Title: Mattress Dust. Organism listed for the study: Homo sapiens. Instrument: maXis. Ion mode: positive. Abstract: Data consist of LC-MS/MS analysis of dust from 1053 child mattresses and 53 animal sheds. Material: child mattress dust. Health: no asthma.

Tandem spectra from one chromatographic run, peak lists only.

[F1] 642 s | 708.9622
133.0857 ... 9
144.0759 ... 4
166.0891 ... 5
177.1110 ... 7
188.1028 ... 5
377.2085 ... 3
421.2456 ... 4
465.2579 ... 3
471.3194 ... 3
708.9642 ... 100

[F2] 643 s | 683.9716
111.1147 ... 16
117.0892 ... 16
124.0786 ... 16
133.0853 ... 100
144.0774 ... 61
155.1004 ... 18
166.0894 ... 57
177.1117 ... 74
178.1160 ... 20
188.1019 ... 31
210.1114 ... 18
221.1377 ... 18
232.1283 ... 15
254.1466 ... 16
333.1892 ... 34
375.1986 ... 18
377.2166 ... 35
419.2210 ... 16
421.2412 ... 20
465.2693 ... 19
657.3644 ... 27

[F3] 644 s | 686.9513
133.0863 ... 7
144.0766 ... 9
166.0879 ... 6
177.1145 ... 7
178.1096 ... 3
188.1048 ... 3
210.1137 ... 3
221.1357 ... 4
333.1868 ... 3
377.2117 ... 4
421.2372 ... 2
527.3882 ... 3
686.9500 ... 100

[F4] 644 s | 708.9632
133.0848 ... 8
144.0775 ... 5
177.1129 ... 8
188.0978 ... 6
289.1577 ... 5
421.2400 ... 7
471.3482 ... 5
708.9630 ... 100

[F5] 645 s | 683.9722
117.0924 ... 11
133.0862 ... 100
134.0900 ... 13
144.0772 ... 51
166.0885 ... 33
177.1104 ... 55
188.0995 ... 24
199.0950 ... 11
210.1170 ... 17
221.1390 ... 18
254.1385 ... 12
311.2948 ... 12
377.2179 ... 36
420.2311 ... 10
421.2339 ... 21
471.3368 ... 19
499.3648 ... 14

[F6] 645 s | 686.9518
122.0635 ... 3
133.0869 ... 8
144.0766 ... 8
166.0891 ... 9
177.1125 ... 3
210.1087 ... 5
221.1380 ... 4
232.1290 ... 3
419.2268 ... 3
421.2435 ... 3
479.2454 ... 3
686.9514 ... 100

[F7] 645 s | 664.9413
133.0864 ... 5
144.0782 ... 5
166.0906 ... 7
177.1124 ... 6
188.1030 ... 3
232.1308 ... 2
333.1944 ... 2
377.2154 ... 4
422.2559 ... 2
551.2984 ... 2
613.3427 ... 2
664.9363 ... 100

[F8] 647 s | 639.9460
117.0908 ... 23
133.0863 ... 73
144.0779 ... 80
166.0891 ... 100
175.0983 ... 24
177.1109 ... 68
188.1012 ... 63
210.1143 ... 23
221.1394 ... 40
243.1503 ... 19
311.2952 ... 23
331.1761 ... 23
333.1904 ... 24
341.3362 ... 23
377.2126 ... 57
413.2943 ... 20
421.2391 ... 25
429.2936 ... 18
513.3821 ... 29
613.3304 ... 31

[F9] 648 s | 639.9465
117.0912 ... 12
122.0623 ... 14
124.0832 ... 10
133.0860 ... 100
134.0893 ... 17
144.0772 ... 64
166.0906 ... 38
177.1122 ... 60
188.1022 ... 27
199.0923 ... 12
210.1173 ... 24
221.1384 ... 35
265.1600 ... 15
311.2889 ... 14
333.1902 ... 20
377.2159 ... 53
419.2231 ... 10
421.2368 ... 23
455.3388 ... 10
463.2506 ... 12
465.2674 ... 16
469.3447 ... 17
471.3273 ... 11
499.3608 ... 15
525.2909 ... 10
613.3354 ... 15

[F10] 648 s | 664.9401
133.0888 ... 11
144.0792 ... 10
232.1271 ... 10
664.9380 ... 100

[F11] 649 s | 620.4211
133.0849 ... 69
144.0772 ... 100
166.0893 ... 24
177.1118 ... 54
188.1034 ... 31
210.1147 ... 22
221.1379 ... 21
333.1862 ... 24
377.2128 ... 50
421.2378 ... 27
422.2438 ... 23
466.2718 ... 21
613.3408 ... 27
617.4476 ... 21
618.4643 ... 28

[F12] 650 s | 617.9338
117.0904 ... 14
133.0863 ... 71
144.0760 ... 52
155.1019 ... 13
166.0890 ... 48
168.1070 ... 11
177.1130 ... 56
188.1026 ... 15
221.1385 ... 25
289.1642 ... 20
333.1893 ... 25
334.1877 ... 10
375.1967 ... 12
377.2155 ... 25
421.2411 ... 12
427.3029 ... 11
441.3194 ... 16
465.2615 ... 10
471.3288 ... 9
499.3570 ... 14
507.2720 ... 11
569.3131 ... 10
615.4435 ... 100

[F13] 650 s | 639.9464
133.0854 ... 58
144.0748 ... 100
166.0907 ... 45
177.1104 ... 93
188.1014 ... 32
333.1898 ... 24
377.2146 ... 54
419.2288 ... 21
421.2380 ... 23

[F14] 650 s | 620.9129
133.0859 ... 4
144.0786 ... 4
166.0892 ... 6
177.1114 ... 7
188.1026 ... 2
210.1154 ... 3
221.1416 ... 5
333.1861 ... 2
377.2094 ... 5
378.2117 ... 2
419.2209 ... 2
422.2544 ... 2
457.3042 ... 2
499.3475 ... 2
569.3135 ... 3
613.3337 ... 2
618.4592 ... 2
620.9114 ... 100

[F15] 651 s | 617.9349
131.0686 ... 15
133.0870 ... 86
144.0768 ... 68
166.0905 ... 29
177.1137 ... 100
188.1000 ... 30
210.1115 ... 18
221.1411 ... 29
254.1382 ... 15
333.1894 ... 21
377.2130 ... 45
419.2245 ... 16
421.2403 ... 19
479.2538 ... 19
513.3675 ... 18
543.3823 ... 18
613.3265 ... 20
614.3513 ... 18
615.4418 ... 54

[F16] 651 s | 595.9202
102.0689 ... 26
133.0863 ... 99
134.0911 ... 30
144.0780 ... 100
166.0907 ... 59
175.0958 ... 33
177.1123 ... 79
188.1026 ... 46
199.0968 ... 26
199.1300 ... 42
210.1155 ... 34
221.1365 ... 49
289.1626 ... 29
309.1972 ... 30
333.1840 ... 41
375.2035 ... 29
377.2145 ... 42
421.2398 ... 57
455.3380 ... 27
499.3612 ... 23
569.3130 ... 32

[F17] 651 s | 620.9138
133.0866 ... 5
144.0771 ... 8
166.0887 ... 7
177.1126 ... 6
188.1016 ... 4
210.1139 ... 3
333.1935 ... 6
377.2101 ... 7
422.2385 ... 3
614.3379 ... 5
620.9113 ... 100

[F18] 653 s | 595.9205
102.0658 ... 18
117.0917 ... 12
124.0804 ... 12
131.0685 ... 11
133.0863 ... 100
134.0881 ... 12
144.0768 ... 61
166.0891 ... 39
177.1118 ... 68
188.1005 ... 32
199.0967 ... 12
210.1118 ... 21
221.1405 ... 22
232.1272 ... 13
333.1908 ... 20
377.2138 ... 44
378.2214 ... 14
413.2915 ... 14
421.2443 ... 14
422.2486 ... 17
463.2522 ... 14
471.3308 ... 11
525.2982 ... 20
557.4034 ... 14
569.3166 ... 21

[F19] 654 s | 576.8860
133.0860 ... 7
144.0760 ... 6
166.0897 ... 7
177.1112 ... 12
188.1060 ... 6
221.1403 ... 5
333.1885 ... 5
421.2376 ... 4
483.3705 ... 3
569.3139 ... 4
574.4337 ... 5
576.8852 ... 100

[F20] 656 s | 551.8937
133.0867 ... 100
144.0756 ... 64
155.0957 ... 17
166.0886 ... 23
177.1096 ... 73
188.1025 ... 20
221.1434 ... 23
305.1535 ... 16
333.1866 ... 23
377.2119 ... 30
415.2588 ... 15
499.3456 ... 21
525.2897 ... 24

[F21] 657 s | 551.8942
133.0846 ... 100
144.0760 ... 53
166.0876 ... 28
177.1117 ... 28
221.1382 ... 26
333.1874 ... 38
375.2022 ... 17
377.2126 ... 35
421.2314 ... 50
441.3189 ... 17
463.2489 ... 24
501.3426 ... 20
525.2912 ... 37

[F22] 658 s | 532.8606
133.0853 ... 8
144.0772 ... 9
166.0884 ... 6
177.1104 ... 10
221.1343 ... 8
333.1970 ... 6
377.2153 ... 10
378.2131 ... 5
399.2793 ... 6
481.2586 ... 6
499.3670 ... 5
525.2881 ... 6
526.2930 ... 6
530.4124 ... 5
532.8597 ... 100

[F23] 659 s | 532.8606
133.0863 ... 6
144.0760 ... 9
166.0880 ... 8
177.1131 ... 8
333.1904 ... 4
377.2140 ... 8
421.2347 ... 5
481.2556 ... 4
525.3010 ... 6
532.8599 ... 100

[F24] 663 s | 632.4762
631.4750 ... 100
632.4763 ... 40

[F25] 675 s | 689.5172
689.5178 ... 100

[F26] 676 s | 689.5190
689.5181 ... 100

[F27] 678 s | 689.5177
687.5162 ... 4
689.5170 ... 100

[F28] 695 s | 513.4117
511.3972 ... 75
513.4121 ... 100

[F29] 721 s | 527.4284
525.4145 ... 7
527.4281 ... 100

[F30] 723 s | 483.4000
481.3835 ... 11
483.4011 ... 100
